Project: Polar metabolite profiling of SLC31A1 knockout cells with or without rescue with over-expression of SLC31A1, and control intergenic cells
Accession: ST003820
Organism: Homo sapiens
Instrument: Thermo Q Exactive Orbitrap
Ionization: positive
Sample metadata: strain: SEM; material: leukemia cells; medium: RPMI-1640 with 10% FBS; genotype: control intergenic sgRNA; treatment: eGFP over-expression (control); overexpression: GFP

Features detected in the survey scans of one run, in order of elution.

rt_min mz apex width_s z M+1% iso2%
0.80 240.109 4.3e5 16 - - -
0.80 210.124 4.3e5 10 - - -
0.80 242.124 4.0e5 9 - - -
0.80 230.114 4.0e5 47 - - -
0.83 291.156 6.7e5 15 - - -
0.83 239.114 6.5e5 13 - - -
0.83 316.151 6.3e5 18 - - -
0.83 260.150 5.7e5 15 - - -
0.83 306.167 5.4e5 13 - - -
0.83 267.156 4.9e5 15 - - -
0.83 301.141 4.7e5 13 - - -
0.83 201.134 4.3e5 16 - - -
0.83 253.129 4.3e5 21 - - -
0.83 342.167 3.9e5 9 - - -
0.95 124.091 3.9e5 23 - - -
1.05 96.068 1.2e6 14 - - -
1.29 246.135 3.3e6 6 - - -
1.29 236.114 3.3e6 6 - - -
1.29 189.113 3.3e6 6 - - -
1.29 250.130 3.2e6 6 - - -
1.29 238.130 3.2e6 6 - - -
1.29 196.119 3.2e6 6 - - -
1.29 219.124 3.2e6 6 - - -
1.29 156.113 3.2e6 11 - - -
1.29 124.051 3.1e6 6 - - -
1.29 150.066 3.1e6 6 - - -
1.29 182.129 3.1e6 6 - - -
1.29 183.088 3.1e6 6 - - -
1.29 221.103 3.0e6 6 - - -
1.29 172.108 3.0e6 6 - - -
1.29 117.066 3.0e6 6 - - -
1.29 191.129 3.0e6 6 - - -
1.29 209.140 2.9e6 6 - - -
1.29 261.146 2.9e6 6 - - -
1.29 116.082 2.9e6 6 - - -
1.29 168.077 2.9e6 6 - - -
1.29 245.114 2.8e6 6 - - -
1.29 224.114 2.8e6 6 - - -
1.29 113.082 2.8e6 6 - - -
1.29 187.098 2.8e6 6 - - -
1.29 102.066 2.8e6 6 - - -
1.29 164.118 2.8e6 6 - - -
1.29 233.114 2.7e6 6 - - -
1.29 145.097 2.7e6 6 - - -
1.29 123.055 2.7e6 6 - - -
1.29 229.120 2.7e6 6 - - -
1.29 177.077 2.7e6 6 - - -
1.29 235.130 2.6e6 6 - - -
1.29 162.102 2.6e6 6 - - -
1.29 115.123 2.6e6 10 - - -
1.29 225.134 2.6e6 6 - - -
1.29 243.135 2.6e6 6 - - -
1.29 154.134 2.5e6 10 - - -
1.29 221.140 2.5e6 6 - - -
1.29 248.114 2.5e6 6 - - -
1.29 273.146 2.5e6 6 - - -
1.29 210.135 2.5e6 6 - - -
1.29 214.109 2.4e6 6 - - -
1.29 218.140 2.4e6 6 - - -
1.29 244.119 2.4e6 6 - - -
1.29 217.108 2.4e6 6 - - -
1.29 121.076 2.4e6 44 - - -
1.29 180.088 2.4e6 6 - - -
1.29 236.150 2.4e6 6 - - -
1.29 262.130 2.4e6 8 - - -
1.29 277.141 2.3e6 6 - - -
1.29 196.108 2.3e6 6 - - -
1.29 248.151 2.3e6 6 - - -
1.29 158.092 2.3e6 6 - - -
1.29 197.140 2.3e6 6 - - -
1.29 142.061 2.3e6 6 - - -
1.29 141.066 2.3e6 6 - - -
1.29 235.119 2.2e6 6 - - -
1.29 203.093 2.2e6 6 - - -
1.29 271.130 2.2e6 6 - - -
1.29 230.104 2.2e6 6 - - -
1.29 186.124 2.2e6 6 - - -
1.29 207.088 2.2e6 6 - - -
1.29 137.071 2.2e6 6 - - -
1.29 192.088 2.2e6 6 - - -
1.29 199.119 2.2e6 6 - - -
1.29 185.103 2.1e6 6 - - -
1.29 171.124 2.1e6 6 - - -
1.29 170.129 2.1e6 6 - - -
1.29 230.140 2.1e6 6 - - -
1.29 222.098 2.1e6 6 - - -
1.29 173.082 2.0e6 6 - - -
1.29 226.130 2.0e6 6 - - -
1.29 249.146 2.0e6 6 - - -
1.29 289.141 2.0e6 6 - - -
1.29 263.125 2.0e6 6 - - -
1.29 234.098 1.9e6 6 - - -
1.29 264.146 1.9e6 6 - - -
1.29 275.125 1.9e6 10 - - -
1.29 245.151 1.9e6 6 - - -
1.29 152.093 1.9e6 6 - - -
1.29 203.104 1.9e6 19 - - -
1.29 194.092 1.9e6 6 - - -
1.29 213.098 1.9e6 6 - - -
1.29 204.088 1.8e6 6 - - -
